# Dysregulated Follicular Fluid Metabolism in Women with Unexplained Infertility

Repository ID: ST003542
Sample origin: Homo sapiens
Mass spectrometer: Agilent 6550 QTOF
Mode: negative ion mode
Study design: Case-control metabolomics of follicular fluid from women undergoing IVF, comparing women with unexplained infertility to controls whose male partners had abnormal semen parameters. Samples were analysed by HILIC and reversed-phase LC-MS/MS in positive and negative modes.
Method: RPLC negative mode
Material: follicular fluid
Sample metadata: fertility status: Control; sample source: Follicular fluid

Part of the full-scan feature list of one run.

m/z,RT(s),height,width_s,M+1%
435.243,596,4.3e3,56,-
681.285,600,9.5e4,21,34
537.406,600,8.1e4,21,30
445.324,600,5.2e4,24,28
477.360,600,3.9e4,21,27
427.368,600,2.5e4,24,27
499.385,600,1.5e4,14,29
513.400,600,1.0e4,29,32
492.352,600,9.3e3,24,-
345.235,600,9.1e3,24,25
628.506,600,8.6e3,18,38
533.373,600,7.6e3,47,-
582.364,600,6.7e3,36,-
395.342,600,5.1e3,32,-
353.205,600,4.9e3,51,-
920.713,600,4.3e3,14,-
539.422,603,2.9e5,21,32
441.386,603,1.1e5,21,26
425.355,603,4.0e4,24,27
491.364,603,2.9e4,28,-
511.387,603,2.4e4,21,33
435.338,603,2.3e4,21,31
409.359,603,2.2e4,28,27
391.217,603,1.6e4,32,21
535.384,603,1.5e4,36,-
653.289,603,1.1e4,24,37
599.308,603,9.6e3,28,35
554.369,603,9.5e3,28,-
481.377,603,6.3e3,28,-
321.205,603,5.9e3,31,-
367.225,603,5.0e3,32,-
407.338,603,5.0e3,26,-
493.380,606,6.3e4,24,-
397.360,606,6.3e4,20,25
447.341,606,6.2e4,24,29
517.379,606,3.4e4,31,31
494.377,606,1.9e4,17,-
421.357,606,1.7e4,27,29
359.286,606,1.2e4,27,27
437.353,606,1.2e4,55,-
565.331,606,9.2e3,67,-
561.402,606,8.8e3,24,32
572.340,606,7.1e3,24,-
515.361,606,5.8e3,31,40
457.335,606,5.5e3,63,-
444.093,606,5.2e3,24,-
446.092,606,4.8e3,20,-
341.262,606,4.3e3,24,-
381.235,606,4.2e3,27,-
449.353,609,5.2e4,20,27
519.395,609,4.9e4,28,33
635.279,609,2.4e4,17,35
563.416,609,9.4e3,35,40
555.372,609,6.4e3,39,-
417.229,609,6.2e3,27,-
588.252,609,5.0e3,17,-
197.803,613,1.1e5,48,-
411.376,613,1.1e5,21,26
567.452,613,1.0e5,28,39
495.395,613,7.3e4,21,31
473.348,613,3.1e4,21,-
565.435,613,3.0e4,31,39
423.373,613,3.0e4,24,29
609.459,613,2.3e4,24,35
545.409,613,2.0e4,24,44
451.368,613,1.9e4,21,31
475.367,613,1.7e4,17,31
611.474,613,1.5e4,31,34
586.350,613,1.2e4,21,-
607.443,613,1.1e4,35,39
385.303,613,1.1e4,24,27
667.499,613,7.4e3,21,-
407.288,613,5.3e3,14,-
419.342,613,4.4e3,35,-
591.452,616,1.3e5,28,35
521.411,616,9.9e4,25,31
569.467,616,9.4e4,34,32
195.806,616,8.9e4,48,-
199.799,616,5.0e4,48,-
589.434,616,2.6e4,28,38
201.796,616,9.7e3,48,-
485.274,616,9.6e3,28,34
613.490,616,7.6e3,24,-
527.416,616,6.7e3,14,-
557.383,616,6.6e3,21,-
453.382,616,5.4e3,26,37
193.810,616,4.8e3,48,-
593.469,619,5.1e5,25,41
473.274,619,2.8e5,25,26
547.425,619,2.5e4,26,34
501.384,619,2.0e4,26,36
615.448,619,1.7e4,21,42
669.516,619,1.3e4,17,42
489.267,619,7.0e3,25,34
419.248,619,6.3e3,30,-
629.433,619,4.6e3,26,-
595.484,623,1.1e6,23,38
617.463,623,3.2e4,23,35
571.426,623,1.5e4,23,-
164.831,623,1.0e4,44,-
631.454,623,9.1e3,17,37
687.432,623,7.2e3,20,48
573.442,627,1.2e5,27,34
549.442,627,1.0e5,24,32
160.837,627,3.6e4,48,-
162.834,627,3.3e4,44,-
523.424,627,2.6e4,30,32
503.399,627,2.0e4,30,34
555.450,627,1.5e4,12,-
585.414,627,6.5e3,40,36
575.458,631,2.2e5,24,33
525.438,631,1.2e4,24,31
505.413,631,8.9e3,20,37
625.484,631,7.0e3,31,-
577.472,636,1.5e5,25,31
551.457,636,1.4e5,25,32
529.414,636,1.4e4,24,37
896.567,636,1.0e4,25,46
613.440,636,7.8e3,44,-
734.522,640,1.5e4,26,-
531.429,640,1.4e4,17,35
707.474,640,6.5e3,25,54
590.204,640,4.7e3,21,-
557.447,644,1.0e5,21,36
645.471,644,8.4e3,21,40
635.509,644,8.4e3,26,-
533.445,644,7.1e3,17,33
717.504,644,5.5e3,56,44
735.509,648,1.2e5,20,41
709.492,648,5.6e4,21,38
719.519,648,5.5e4,20,40
559.461,648,5.2e4,24,33
611.512,648,3.6e4,20,39
685.515,648,2.6e4,20,42
647.487,648,2.3e4,20,41
659.499,648,1.8e4,21,37
637.526,648,1.0e4,16,45
535.460,648,5.7e3,24,47
747.542,653,2.2e5,28,-
737.522,653,2.0e5,20,-
738.513,653,8.9e4,25,-
739.517,653,7.0e4,25,48
571.485,653,5.7e4,16,-
687.531,653,3.6e4,25,40
573.476,653,2.4e4,16,-
561.475,653,2.1e4,12,32
733.532,653,1.4e4,28,-
673.503,653,1.0e4,16,47
769.505,656,5.2e4,21,46
762.496,656,3.1e4,28,-
773.566,656,7.5e3,24,-
824.529,656,4.8e3,32,60
745.510,660,1.9e5,12,-
748.528,660,1.3e5,15,49
722.501,660,6.1e4,21,70
599.516,660,5.1e4,16,-
714.494,660,1.8e4,32,43
601.513,660,1.8e4,16,34
698.499,660,1.2e4,16,40
800.526,660,7.8e3,37,-
505.322,660,7.4e3,32,-
755.520,660,6.8e3,24,-
842.612,660,4.3e3,19,54
677.492,660,4.3e3,19,-
465.295,664,7.5e4,19,26
816.518,664,6.8e4,41,44
721.503,664,3.1e4,15,-
818.610,664,2.7e4,20,46
729.509,664,2.5e4,20,49
840.517,664,1.5e4,41,51
700.513,664,7.7e3,23,55
754.512,664,4.9e3,16,-
766.525,669,8.7e4,23,44
742.525,669,5.1e4,28,43
764.509,669,3.4e4,37,50
850.544,669,2.6e4,41,52
774.527,669,2.5e4,23,49
726.528,669,2.1e4,19,46
716.508,669,1.4e4,23,-
509.320,669,1.2e4,20,35
680.557,669,8.3e3,16,-
627.545,669,8.1e3,16,-
507.338,669,7.9e3,19,-
493.325,669,7.8e3,23,35
826.546,672,1.2e5,41,46
846.637,672,2.5e4,16,-
682.575,672,2.5e4,16,44
776.538,672,1.6e4,21,45
848.631,672,1.1e4,24,31
857.504,676,1.7e5,21,46
833.505,676,1.6e5,21,42
859.518,676,1.1e5,19,41
883.519,676,6.4e4,19,50
790.523,676,3.1e4,28,51
788.514,676,1.6e4,24,49
881.502,676,1.4e4,24,51
780.508,676,1.0e4,21,43
691.634,676,5.8e3,19,-
756.511,676,5.7e3,28,52
779.547,676,5.4e3,44,-
835.519,679,1.3e5,19,40
852.558,679,2.2e4,47,48
871.522,679,8.8e3,16,48
814.523,679,5.4e3,16,59
869.543,679,4.9e3,46,-
811.529,679,4.3e3,24,-
885.536,685,1.1e6,26,47
861.536,685,3.3e5,26,47
802.547,685,1.8e5,46,44
792.521,685,1.0e5,50,42
909.533,685,2.1e4,26,55
808.531,685,1.9e4,22,-
784.534,685,8.9e3,22,49
769.535,685,6.6e3,23,-
828.559,688,7.6e4,47,44
818.526,688,4.6e4,54,45
911.546,688,1.7e4,26,49
842.526,688,1.4e4,50,61
834.694,688,1.2e4,18,-
836.703,688,9.8e3,18,52
786.546,688,5.2e3,25,-
838.715,688,5.1e3,18,53
913.561,693,9.8e3,27,43
812.557,693,7.7e3,38,53
944.799,698,8.7e3,17,63
918.784,698,5.9e3,13,-
942.786,698,4.3e3,13,-
854.577,702,9.5e4,30,49
804.558,702,8.1e4,46,43
946.813,702,1.1e4,22,66
878.572,702,8.7e3,33,55
920.794,702,5.8e3,17,-
868.545,702,5.4e3,41,-
844.547,707,4.7e4,33,47
880.587,707,1.1e4,29,50
775.580,707,6.2e3,74,-
830.577,710,1.8e5,29,44
820.548,710,9.7e4,33,45
856.591,710,5.2e4,29,43
846.557,710,3.5e4,38,-
770.552,710,1.0e4,42,43
840.590,710,6.3e3,38,50
870.552,710,6.3e3,50,-
801.591,710,4.4e3,48,-
882.599,715,5.7e3,37,55
872.566,715,5.0e3,33,47
765.550,715,4.4e3,43,-
791.566,718,4.9e3,34,-
833.592,723,1.6e4,29,-
829.626,730,3.9e4,37,-
855.641,730,3.1e4,39,-
960.725,730,2.0e4,29,59
803.607,730,2.0e4,34,51
793.577,730,1.9e4,41,48
984.724,730,8.6e3,27,60
986.740,736,2.4e4,26,58
769.604,736,5.4e3,37,-
819.598,740,4.0e4,43,-
845.615,740,3.3e4,34,51
988.755,740,3.3e4,33,52
843.640,740,1.1e4,35,52
964.754,740,7.9e3,41,68
807.596,740,6.2e3,47,49
817.623,745,5.6e3,51,51
834.615,749,7.0e3,59,-
857.660,755,1.0e5,53,47
831.643,755,6.4e4,59,48
847.632,759,1.5e5,54,47
821.613,759,9.8e4,65,45
797.635,759,1.2e4,60,56
771.621,763,1.1e4,59,43
601.514,763,6.3e3,92,-
835.629,774,3.4e4,59,46
571.485,774,2.3e4,74,33
599.516,774,1.8e4,94,37
859.674,778,7.2e4,55,42
849.643,783,1.6e5,61,44
799.652,783,1.0e4,60,46
863.654,786,4.5e3,55,50
905.585,790,4.4e3,70,58
907.596,795,9.2e3,62,52
766.523,865,4.5e3,235,47
816.516,870,2.9e4,213,47
842.525,870,9.1e3,213,51
818.525,881,2.9e4,213,45
826.543,881,1.5e4,190,46
742.523,881,5.5e3,223,-
795.524,885,1.4e4,213,-
342.986,885,4.2e3,106,-
844.544,890,2.3e4,181,51
828.556,890,1.4e4,190,46
831.577,890,9.0e3,179,52
840.515,894,7.1e3,213,-
855.567,894,6.3e3,171,-
852.559,894,5.3e3,166,-
416.989,894,4.6e3,216,-
820.544,898,4.0e4,199,-
802.544,898,2.6e4,223,48
804.555,898,1.3e4,185,-
794.523,903,3.4e4,213,-
830.573,903,1.8e4,177,-
852.480,903,6.1e3,175,-
848.564,903,5.8e3,134,-
854.562,909,1.1e4,150,-
282.977,909,4.5e3,33,-
230.982,914,4.8e3,142,-
792.517,918,5.0e4,213,-
847.559,918,8.7e3,78,-
320.986,918,4.4e3,248,-
821.549,923,2.0e4,194,82
796.528,923,9.4e3,204,39
856.578,923,5.7e3,177,-
406.988,923,4.4e3,235,-
878.498,928,6.0e3,175,-
793.520,933,2.3e4,218,-
354.988,933,5.4e3,202,-
805.557,933,5.0e3,194,-
850.478,939,6.5e3,169,-
290.980,939,4.3e3,60,-
350.990,961,5.3e3,240,-
268.987,966,4.3e3,194,-
857.640,970,5.1e3,28,-
144.864,985,1.5e4,65,-
146.861,985,1.4e4,53,-
160.837,990,1.5e5,223,-
162.834,990,1.3e5,223,3
847.619,990,1.7e4,58,45
158.841,990,7.0e3,223,-
845.617,990,6.1e3,198,53
166.829,990,5.4e3,227,-
229.876,994,1.1e4,204,-
231.872,994,6.9e3,204,-
278.985,994,5.4e3,233,-
164.922,994,5.1e3,73,-
228.878,994,4.8e3,63,-
793.584,994,4.6e3,57,-
857.651,999,6.6e3,28,-
438.991,999,5.6e3,239,-
282.981,999,5.5e3,96,-
366.986,999,5.2e3,233,-
344.987,999,4.8e3,161,-
468.991,999,4.7e3,230,-
174.950,999,4.5e3,63,-
473.272,1003,4.7e4,19,28
325.175,1003,3.2e4,19,-
311.160,1003,3.2e4,19,-
242.980,1003,2.2e4,23,-
204.984,1003,1.9e4,23,-
254.981,1003,1.9e4,23,-
180.984,1003,1.8e4,23,-
266.981,1003,1.8e4,23,-
339.191,1003,1.8e4,19,-
192.984,1003,1.8e4,23,-
304.980,1003,1.7e4,23,-
395.180,1003,1.6e4,19,-
265.140,1003,1.6e4,19,-
230.982,1003,1.4e4,23,-
218.983,1003,1.4e4,24,-
292.978,1003,1.4e4,23,-
216.984,1003,1.4e4,23,-
280.982,1003,1.3e4,29,-
116.991,1003,1.3e4,218,-
130.988,1003,1.2e4,19,-
316.980,1003,1.2e4,23,-
368.985,1003,1.2e4,23,-
286.984,1003,1.2e4,23,-
356.985,1003,1.2e4,23,-
298.985,1003,1.2e4,23,-
418.987,1003,1.2e4,23,-
324.984,1003,1.2e4,23,-
340.985,1003,1.1e4,23,-
336.984,1003,1.1e4,23,-
358.985,1003,1.1e4,23,-
386.985,1003,1.1e4,23,-
228.984,1003,1.1e4,28,-
268.982,1003,1.1e4,33,-
318.983,1003,1.1e4,29,-
322.987,1003,1.1e4,38,-
290.985,1003,1.1e4,23,-
369.163,1003,1.1e4,19,-
354.982,1003,1.1e4,23,-
308.986,1003,1.0e4,23,-
374.984,1003,1.0e4,47,-
220.980,1003,1.0e4,23,-
297.145,1003,1.0e4,19,-
380.987,1003,1.0e4,23,-
372.989,1003,1.0e4,188,-
300.986,1003,1.0e4,23,-
236.984,1003,9.9e3,23,-
170.982,1003,9.8e3,63,-
408.985,1003,9.8e3,29,-
240.984,1003,9.7e3,23,-
450.989,1003,9.7e3,23,-
400.990,1003,9.6e3,28,-
390.986,1003,9.5e3,172,-
293.171,1003,9.4e3,19,-
348.987,1003,9.4e3,23,-
264.985,1003,9.4e3,218,-
376.983,1003,9.4e3,23,-
306.986,1003,9.4e3,23,-
